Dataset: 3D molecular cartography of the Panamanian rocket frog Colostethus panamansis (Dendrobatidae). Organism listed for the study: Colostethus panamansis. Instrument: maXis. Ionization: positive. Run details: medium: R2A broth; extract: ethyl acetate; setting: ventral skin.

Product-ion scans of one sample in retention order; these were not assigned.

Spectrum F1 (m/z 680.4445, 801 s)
101.062|3, 197.079|3, 266.179|2, 383.137|6, 384.144|4, 439.202|22, 440.206|5, 495.264|100, 495.349|3, 496.264|29, 497.272|9, 551.326|92, 552.332|28, 553.330|7, 591.267|3, 607.392|73, 608.393|22, 609.393|6, 663.453|34, 664.462|12, 665.457|6, 665.500|4

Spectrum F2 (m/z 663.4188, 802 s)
101.073|7, 108.056|6, 151.110|8, 182.087|8, 233.115|7, 237.112|8, 327.077|6, 382.206|6, 383.149|12, 439.205|18, 440.199|11, 453.165|6, 495.264|100, 496.268|18, 539.211|7, 551.261|7, 551.323|78, 552.325|33, 604.493|8, 607.391|37, 608.324|6, 608.396|27

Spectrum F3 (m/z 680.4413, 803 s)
121.064|2, 129.109|2, 383.147|4, 439.203|21, 440.210|5, 495.266|71, 495.353|3, 496.268|30, 497.247|3, 497.278|9, 551.327|100, 552.331|41, 553.336|5, 554.345|2, 607.393|68, 608.399|20, 609.401|4, 663.450|33, 664.458|18, 665.456|4, 677.413|3, 677.461|2

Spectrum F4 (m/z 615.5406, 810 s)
95.088|85, 123.043|54, 143.073|47, 153.132|50, 217.099|50, 233.067|54, 251.082|40, 255.111|57, 290.100|43, 309.280|45, 338.164|53, 346.207|55, 353.159|55, 365.164|49, 367.141|44, 370.201|47, 411.170|67, 538.248|44, 559.504|100, 581.240|50, 613.481|79, 613.568|70

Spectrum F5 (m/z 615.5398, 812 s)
125.083|40, 167.144|38, 174.108|42, 175.063|54, 179.068|42, 181.080|52, 181.124|42, 201.111|37, 211.103|37, 224.100|38, 261.162|42, 263.131|41, 281.170|44, 283.026|44, 310.142|40, 338.159|37, 400.201|41, 460.004|38, 559.510|91, 599.419|40, 612.477|40, 613.531|100

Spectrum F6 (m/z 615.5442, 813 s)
183.059|53, 195.096|59, 196.868|63, 211.091|52, 231.132|39, 238.178|52, 311.140|40, 338.164|46, 339.169|46, 353.230|36, 368.238|47, 427.041|51, 446.270|51, 446.331|46, 497.050|44, 503.317|36, 559.530|100, 560.508|60, 573.443|37, 613.472|48, 613.530|75, 613.559|73

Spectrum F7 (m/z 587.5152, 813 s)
97.065|100, 151.067|58, 179.068|61, 182.047|61, 185.108|79, 211.104|54, 237.103|58, 251.081|60, 253.135|51, 279.194|57, 283.097|60, 287.147|62, 297.227|69, 334.206|52, 364.331|54, 376.327|54, 471.442|80, 524.263|71, 527.233|60, 544.460|71, 558.017|54, 585.508|81

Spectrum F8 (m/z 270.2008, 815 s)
98.064|4, 107.087|3, 112.075|2, 123.084|2, 126.095|4, 140.108|9, 141.104|2, 151.116|2, 167.071|2, 167.116|6, 168.100|22, 169.098|4, 194.103|2, 194.126|2, 207.150|12, 208.157|3, 224.128|4, 225.160|100, 226.159|15, 228.146|2, 230.143|2, 253.132|2

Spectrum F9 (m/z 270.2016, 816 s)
98.061|9, 99.063|3, 112.074|5, 124.082|3, 126.091|4, 140.109|30, 149.105|3, 150.095|4, 160.112|3, 167.118|28, 168.101|33, 169.081|7, 169.107|5, 177.126|3, 179.116|8, 186.099|3, 207.147|17, 224.124|3, 225.160|100, 226.147|34, 227.148|5, 230.143|3

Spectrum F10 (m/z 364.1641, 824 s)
107.088|100, 108.082|69, 111.108|56, 121.059|62, 123.035|76, 127.077|59, 132.988|84, 143.071|60, 184.030|73, 203.134|63, 207.210|65, 212.976|94, 224.964|58, 261.160|58, 297.161|66, 309.183|67, 320.313|65, 331.113|61, 346.168|68, 347.178|56

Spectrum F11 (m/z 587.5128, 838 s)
119.006|36, 156.948|46, 173.020|44, 181.079|69, 184.983|35, 197.080|99, 251.037|42, 262.918|36, 265.105|34, 338.179|44, 344.221|38, 447.309|36, 461.353|37, 464.972|40, 471.423|38, 472.445|40, 527.415|41, 529.451|100, 550.261|43, 551.103|35, 585.442|86, 585.538|92

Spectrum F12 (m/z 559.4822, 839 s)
123.040|90, 192.097|66, 198.864|59, 208.881|69, 209.076|67, 216.921|55, 218.915|79, 251.036|97, 263.137|79, 301.216|59, 303.070|59, 311.162|60, 315.015|67, 364.195|100, 392.996|61, 443.396|66, 446.410|80, 455.229|58, 523.046|62, 545.368|59, 556.475|67, 557.485|57

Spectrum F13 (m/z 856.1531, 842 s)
167.054|26, 207.040|31, 223.064|31, 224.058|33, 225.041|27, 239.090|27, 285.005|25, 299.061|62, 300.063|40, 301.058|66, 355.070|60, 356.068|91, 357.065|100, 358.062|28, 359.030|40, 359.074|24, 361.022|32, 371.110|29, 372.101|51, 373.084|39, 431.082|44, 432.095|27

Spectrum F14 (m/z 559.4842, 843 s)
132.989|52, 161.025|27, 186.161|29, 203.097|31, 211.057|31, 229.061|29, 233.186|31, 235.052|30, 239.020|31, 239.132|37, 254.144|33, 287.101|28, 355.096|29, 363.083|27, 364.186|100, 381.216|29, 385.219|27, 440.304|34, 444.186|28, 494.250|31, 501.392|32, 557.504|48

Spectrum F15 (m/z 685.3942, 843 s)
101.059|60, 166.091|59, 186.981|62, 196.849|52, 203.129|49, 205.104|53, 221.139|51, 222.113|55, 226.946|65, 231.139|52, 237.111|91, 312.729|49, 333.145|53, 339.137|53, 352.212|49, 359.038|78, 366.962|51, 368.215|52, 437.212|49, 511.182|52, 516.841|50, 682.265|100

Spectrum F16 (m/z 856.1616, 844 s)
111.086|21, 123.038|26, 167.054|28, 183.193|21, 196.858|23, 251.032|31, 256.816|22, 286.010|31, 288.015|23, 297.984|23, 300.063|27, 301.053|26, 355.071|70, 356.067|48, 357.070|100, 357.113|29, 361.020|27, 364.180|31, 374.085|30, 432.081|39, 521.337|21, 587.542|28

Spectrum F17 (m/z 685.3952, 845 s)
104.992|40, 105.070|33, 123.044|32, 131.007|32, 150.059|29, 204.957|28, 206.895|30, 209.111|30, 211.249|27, 216.923|100, 226.954|47, 258.950|29, 260.083|32, 279.117|41, 345.078|26, 364.183|26, 369.159|27, 389.191|34, 420.931|25, 476.256|26, 515.291|29, 683.408|29

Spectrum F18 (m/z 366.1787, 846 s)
111.084|20, 137.064|16, 224.973|17, 229.055|17, 233.045|18, 233.077|16, 244.147|40, 248.170|20, 249.105|18, 251.011|21, 262.987|19, 263.128|24, 323.243|19, 347.158|16, 364.183|100

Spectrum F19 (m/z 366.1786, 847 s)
120.010|19, 132.990|17, 162.995|31, 164.087|15, 197.056|17, 233.111|15, 239.011|15, 263.169|15, 297.109|16, 298.047|15, 318.175|15, 325.217|14, 338.223|15, 364.182|100, 364.231|19

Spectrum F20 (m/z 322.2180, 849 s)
98.059|22, 122.060|43, 124.076|39, 136.074|25, 138.062|12, 140.068|26, 150.054|12, 151.108|10, 152.070|100, 160.078|15, 171.110|10, 178.087|99, 184.067|19, 192.102|16, 222.146|12, 225.184|16, 236.161|14, 265.107|11, 276.231|21, 279.182|11, 304.228|31, 305.229|24

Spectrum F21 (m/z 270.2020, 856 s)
98.059|5, 99.065|1, 100.071|1, 114.081|1, 126.085|4, 140.106|23, 148.085|1, 150.090|2, 167.117|16, 168.101|39, 169.102|6, 179.115|4, 189.108|2, 194.140|1, 207.149|27, 208.152|6, 211.138|1, 212.106|1, 225.159|100, 225.211|2, 225.234|2, 226.162|23

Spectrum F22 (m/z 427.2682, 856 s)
107.086|13, 167.106|16, 168.112|10, 180.102|5, 185.115|7, 195.100|13, 210.150|5, 213.114|10, 270.171|8, 279.170|9, 280.154|14, 298.163|100, 299.164|22, 336.222|6, 364.219|6, 381.284|17, 382.231|53, 383.235|15, 383.271|6, 384.240|7, 409.279|17, 410.283|6

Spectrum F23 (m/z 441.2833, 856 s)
107.085|7, 125.097|7, 181.121|14, 199.129|19, 210.147|7, 227.129|11, 284.185|10, 287.005|6, 292.196|7, 298.159|17, 312.178|100, 313.182|24, 336.221|6, 339.218|6, 341.206|6, 382.232|16, 396.247|50, 397.247|9, 403.273|10, 422.219|6, 423.296|17, 424.297|10

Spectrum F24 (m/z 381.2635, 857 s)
112.078|11, 126.091|12, 178.086|7, 178.123|6, 180.101|12, 206.118|9, 225.156|13, 234.113|50, 235.117|5, 235.142|4, 236.127|15, 263.136|11, 265.157|7, 279.170|20, 280.172|4, 291.169|74, 292.170|13, 293.182|10, 320.194|4, 322.213|6, 336.228|100, 337.232|10

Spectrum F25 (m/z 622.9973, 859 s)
125.992|5, 289.942|11, 291.938|6, 331.000|5, 331.950|11, 349.958|4, 351.955|6, 353.960|6, 373.962|7, 393.970|29, 395.966|4, 413.975|14, 415.973|9, 455.984|12, 457.978|7, 475.990|16, 477.991|27, 478.991|10, 540.005|100, 541.013|6, 558.014|31, 559.015|6

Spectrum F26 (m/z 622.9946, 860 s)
125.992|8, 274.934|6, 289.945|10, 290.004|5, 290.929|5, 331.954|11, 349.922|5, 351.966|18, 353.964|8, 354.943|6, 393.974|24, 395.968|8, 413.978|12, 415.972|18, 455.988|33, 457.983|8, 475.995|22, 477.992|44, 540.006|100, 541.013|14, 558.021|43, 559.018|12

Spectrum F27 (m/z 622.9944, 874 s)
204.971|6, 269.937|6, 331.953|10, 333.951|5, 351.963|7, 353.953|6, 393.970|22, 395.967|7, 413.975|12, 415.974|12, 455.986|20, 457.984|6, 475.993|24, 477.990|33, 540.005|100, 541.008|11, 558.015|37

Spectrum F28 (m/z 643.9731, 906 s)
97.021|50, 133.050|43, 162.975|36, 210.893|50, 226.114|42, 362.810|35, 387.267|48, 417.444|35, 456.191|41, 456.880|38, 467.785|41, 490.766|34, 496.243|48, 510.040|34, 516.775|51, 518.017|37, 538.837|34, 557.492|62, 576.349|44, 591.773|42, 602.015|100, 609.642|37

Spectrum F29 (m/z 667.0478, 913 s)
109.099|3, 239.098|2, 245.015|2, 341.222|2, 409.315|3, 413.973|3, 423.151|2, 455.992|2, 476.005|3, 481.873|2, 486.360|3, 512.085|2, 523.803|3, 540.006|13, 557.259|3, 557.510|3, 571.715|2, 578.808|2, 582.042|4, 622.025|100, 623.030|12, 624.031|5

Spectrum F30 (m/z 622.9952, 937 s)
269.936|5, 289.945|8, 331.953|12, 351.961|7, 353.956|5, 373.965|5, 393.970|24, 413.977|17, 415.975|13, 455.986|21, 457.986|6, 475.992|23, 477.989|42, 478.987|7, 540.007|100, 541.008|17, 558.018|31, 559.021|5

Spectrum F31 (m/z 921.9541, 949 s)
287.233|44, 301.090|56, 474.803|38, 524.689|41, 590.020|42, 622.018|100, 644.016|55, 653.652|39, 734.689|47, 741.585|41, 746.364|43, 789.980|55, 807.657|52

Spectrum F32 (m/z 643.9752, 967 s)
269.065|28, 362.791|36, 375.822|32, 376.907|30, 421.791|26, 435.784|27, 437.373|54, 450.324|32, 450.796|28, 511.718|34, 520.729|33, 524.846|32, 526.680|27, 534.793|28, 554.734|27, 557.702|26, 559.776|43, 602.024|100, 622.013|28, 639.271|28

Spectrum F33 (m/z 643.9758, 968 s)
235.992|33, 332.902|42, 421.847|30, 435.011|31, 446.824|38, 449.868|32, 458.709|33, 467.296|44, 519.869|31, 551.880|45, 558.745|34, 576.620|31, 579.854|33, 602.025|100

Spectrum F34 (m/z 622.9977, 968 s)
269.936|5, 289.940|6, 290.924|5, 329.955|5, 331.953|9, 351.960|7, 353.953|6, 393.968|15, 395.965|4, 413.976|13, 415.973|13, 455.989|18, 457.979|5, 475.995|18, 477.991|35, 478.991|4, 540.006|100, 541.011|9, 558.017|30, 559.014|5

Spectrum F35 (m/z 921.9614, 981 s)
177.034|35, 208.993|33, 284.990|32, 441.101|35, 474.319|38, 534.225|42, 567.950|30, 622.035|100, 623.031|52, 677.981|28, 767.082|31, 789.983|51, 838.996|30, 896.430|45

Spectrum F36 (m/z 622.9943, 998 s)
269.936|5, 287.947|5, 289.943|6, 290.927|5, 329.957|4, 331.951|14, 333.947|4, 351.960|9, 353.954|5, 393.969|24, 411.979|5, 413.975|18, 415.972|15, 455.987|22, 457.983|7, 475.993|28, 477.990|41, 478.987|5, 540.005|100, 541.008|12, 558.016|32, 559.016|4

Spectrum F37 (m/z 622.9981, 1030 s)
125.992|4, 269.935|4, 289.944|6, 291.936|4, 329.958|4, 331.952|14, 351.957|8, 352.945|4, 353.953|4, 373.964|5, 393.970|21, 395.966|4, 413.974|15, 415.972|15, 455.986|20, 457.983|6, 475.993|22, 477.990|36, 478.987|4, 540.005|100, 541.008|12, 558.019|34

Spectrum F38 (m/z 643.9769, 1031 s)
185.943|94, 289.037|77, 294.937|62, 371.994|71, 439.786|59, 478.749|62, 479.399|60, 517.738|62, 545.071|57, 602.029|100

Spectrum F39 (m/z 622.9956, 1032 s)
125.990|5, 269.934|5, 287.943|5, 289.943|7, 290.927|5, 291.940|6, 329.958|6, 331.952|13, 351.956|8, 353.955|6, 393.970|23, 395.962|5, 413.974|13, 415.974|15, 455.987|24, 457.985|9, 475.992|22, 477.988|36, 478.986|6, 540.008|100, 541.007|12, 558.021|29

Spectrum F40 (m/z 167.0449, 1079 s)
96.046|4, 115.006|3, 120.981|4, 132.964|3, 133.011|46, 134.015|3, 148.992|4, 149.041|7, 150.045|5, 151.023|100, 152.021|12, 152.970|3, 153.019|10, 154.966|3

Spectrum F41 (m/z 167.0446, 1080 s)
132.963|19, 133.016|53, 134.021|15, 149.042|32, 151.005|24, 151.024|100, 152.022|17, 153.019|17, 157.008|22

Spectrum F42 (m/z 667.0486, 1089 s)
140.077|2, 230.043|2, 245.018|3, 247.934|3, 257.999|3, 265.104|2, 286.143|2, 290.011|3, 298.050|2, 345.046|2, 347.971|2, 348.926|2, 357.055|2, 366.114|2, 519.996|2, 539.996|13, 558.012|3, 621.837|2, 622.029|100, 622.364|2, 623.029|13, 654.732|2

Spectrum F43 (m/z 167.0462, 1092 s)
108.999|57, 115.936|54, 133.014|45, 135.011|46, 149.070|55, 151.025|100, 151.046|66, 153.027|77

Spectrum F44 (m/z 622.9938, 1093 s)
269.936|5, 274.931|5, 289.941|7, 291.937|5, 331.954|11, 351.959|8, 373.962|5, 391.973|4, 393.970|22, 413.974|13, 415.972|14, 455.986|19, 457.982|7, 475.994|22, 477.987|36, 478.991|5, 540.005|100, 541.008|10, 558.017|32, 559.021|5

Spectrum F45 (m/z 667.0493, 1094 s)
127.055|3, 164.934|3, 207.131|3, 219.023|3, 249.158|3, 261.099|3, 267.092|3, 300.807|4, 301.000|3, 340.923|3, 369.243|3, 425.890|3, 438.200|3, 455.996|4, 465.777|3, 523.690|3, 533.935|4, 540.005|12, 541.015|4, 622.027|100, 623.021|12, 624.037|4

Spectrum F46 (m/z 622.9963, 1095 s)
125.992|5, 269.937|6, 287.949|7, 289.945|9, 290.928|6, 291.942|5, 331.955|17, 351.961|13, 353.959|6, 373.969|5, 393.974|25, 395.965|5, 413.977|18, 415.974|13, 455.991|19, 457.990|7, 475.993|22, 477.991|39, 478.987|5, 540.008|100, 541.011|10, 558.019|30

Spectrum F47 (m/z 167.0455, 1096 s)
110.054|17, 133.009|24, 133.046|22, 149.037|14, 149.092|17, 149.116|17, 151.023|100, 151.049|20, 152.026|19

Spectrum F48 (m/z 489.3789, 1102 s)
115.005|8, 133.083|8, 137.057|6, 158.054|5, 209.081|10, 213.964|5, 224.932|6, 249.162|7, 332.913|5, 341.116|5, 392.964|5, 426.336|18, 427.347|7, 430.205|5, 444.287|6, 444.349|100, 445.358|42, 446.346|20, 447.353|7

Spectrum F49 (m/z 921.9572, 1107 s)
147.002|63, 155.080|77, 169.047|65, 251.048|89, 301.022|86, 301.134|79, 301.174|65, 303.039|70, 303.138|65, 327.985|86, 391.184|76, 397.148|80, 401.062|73, 449.097|87, 457.142|100, 483.965|83, 534.171|97, 556.828|74, 650.951|78, 669.376|68, 732.768|73, 790.006|69

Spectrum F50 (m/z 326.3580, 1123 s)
109.028|22, 111.083|24, 116.962|24, 146.129|32, 148.119|24, 158.060|26, 159.113|29, 165.020|23, 173.099|25, 186.221|100, 187.225|39, 189.135|21, 197.127|33, 201.049|21, 238.109|21, 247.966|20, 264.712|22, 285.007|21, 291.045|20, 310.305|55, 324.234|35, 324.279|27

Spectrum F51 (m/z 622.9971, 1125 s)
269.935|5, 287.947|8, 289.942|11, 290.926|5, 291.938|5, 331.954|15, 333.948|5, 351.962|10, 353.960|6, 393.969|28, 395.963|5, 413.977|15, 415.973|18, 455.988|24, 457.983|7, 475.994|29, 477.992|39, 478.983|6, 540.007|100, 541.011|15, 558.017|34, 559.020|5

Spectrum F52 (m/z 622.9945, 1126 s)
269.941|5, 287.946|5, 289.943|10, 291.937|5, 292.923|5, 331.953|13, 349.962|5, 351.962|9, 353.958|5, 373.961|7, 393.970|27, 413.979|13, 415.972|14, 455.985|17, 457.982|9, 475.993|30, 477.990|46, 478.985|8, 540.007|100, 541.010|10, 558.016|42, 559.018|5

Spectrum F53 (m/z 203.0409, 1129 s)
125.007|10, 133.079|4, 141.957|6, 146.078|5, 153.076|6, 154.066|4, 155.083|5, 156.179|5, 158.081|6, 171.033|11, 181.951|4, 184.033|11, 185.041|64, 185.976|6, 186.051|100, 187.054|8, 187.971|5, 188.039|4

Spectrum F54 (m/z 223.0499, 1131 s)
123.045|16, 137.010|16, 138.070|14, 140.107|14, 151.024|15, 151.054|19, 159.110|19, 167.057|13, 187.205|18, 190.973|22, 191.000|100, 192.005|14, 207.032|60, 207.116|15, 208.037|13, 209.016|63, 210.009|22, 211.003|15, 221.195|14

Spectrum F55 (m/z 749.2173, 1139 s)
107.049|25, 115.040|31, 137.097|28, 140.066|33, 167.083|33, 169.054|28, 248.137|25, 254.129|27, 321.146|29, 337.181|28, 355.149|25, 369.196|27, 373.792|27, 387.224|56, 479.290|24, 561.067|24, 563.501|28, 573.328|27, 659.272|100, 660.267|74, 703.268|42, 704.232|25

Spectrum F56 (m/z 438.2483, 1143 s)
117.957|4, 121.065|4, 138.053|4, 140.078|4, 147.091|100, 148.096|20, 166.051|6, 172.995|4, 184.060|48, 185.062|12, 194.079|8, 206.113|5, 224.975|4, 247.119|5, 249.120|5, 251.086|5, 253.094|5, 253.138|4, 292.189|42, 293.190|11, 312.173|4, 438.255|8

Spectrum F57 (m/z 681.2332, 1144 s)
115.074|48, 118.086|20, 123.046|23, 190.096|26, 192.081|21, 203.034|23, 233.109|20, 253.100|23, 265.101|22, 303.153|22, 323.146|22, 331.195|23, 335.218|27, 545.273|71, 551.331|23, 568.125|22, 590.264|21, 591.273|100, 592.272|52, 635.282|28, 679.290|25, 679.461|25

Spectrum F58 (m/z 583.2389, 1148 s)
124.091|100, 139.112|61, 161.134|68, 169.084|56, 182.018|56, 184.888|87, 193.083|91, 223.063|59, 263.161|56, 267.119|94, 278.154|69, 289.177|60, 293.135|71, 315.172|56, 319.077|73, 499.530|57, 517.290|57, 520.064|64, 538.301|57, 576.146|65, 581.314|98, 581.440|62

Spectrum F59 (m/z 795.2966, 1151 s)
99.082|45, 123.045|43, 137.060|36, 137.137|41, 175.013|49, 180.065|37, 184.074|49, 223.092|38, 229.013|40, 235.145|43, 261.139|37, 329.151|85, 337.128|43, 362.221|37, 383.225|37, 451.272|49, 493.222|44, 639.234|37, 705.341|100, 706.356|75, 737.485|58, 749.324|75

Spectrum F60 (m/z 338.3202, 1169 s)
97.066|78, 98.066|61, 107.087|51, 111.083|48, 114.093|53, 121.101|43, 125.099|84, 135.121|86, 149.133|60, 155.060|47, 163.149|73, 191.177|100, 228.986|46, 231.002|51, 235.168|50, 237.216|42, 247.017|51, 247.126|48, 249.088|43, 279.304|40, 291.243|50, 303.306|73

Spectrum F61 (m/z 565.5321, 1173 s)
143.049|4, 225.144|8, 228.121|4, 229.052|11, 230.045|5, 281.299|13, 282.276|80, 283.279|24, 293.216|5, 296.295|4, 299.304|12, 300.308|5, 309.324|21, 310.309|100, 311.314|20, 321.167|4, 327.337|15, 329.336|4, 360.314|8, 477.213|9, 535.286|4, 563.387|4

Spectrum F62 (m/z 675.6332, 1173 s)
100.080|5, 109.103|4, 121.101|3, 123.116|4, 135.116|6, 137.133|5, 139.110|5, 177.169|4, 184.168|4, 191.179|4, 198.184|5, 212.200|10, 223.201|5, 226.215|7, 303.301|14, 304.310|4, 321.313|26, 322.318|9, 337.230|3, 338.341|100, 339.343|19, 340.356|5

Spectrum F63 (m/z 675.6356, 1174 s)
97.105|5, 125.093|4, 128.106|5, 135.120|5, 142.119|4, 149.131|4, 156.138|6, 177.167|5, 184.170|5, 198.188|4, 233.223|4, 240.228|7, 254.251|4, 282.278|6, 303.305|15, 304.304|4, 321.313|26, 322.319|5, 338.299|5, 338.340|100, 339.344|26, 340.350|4
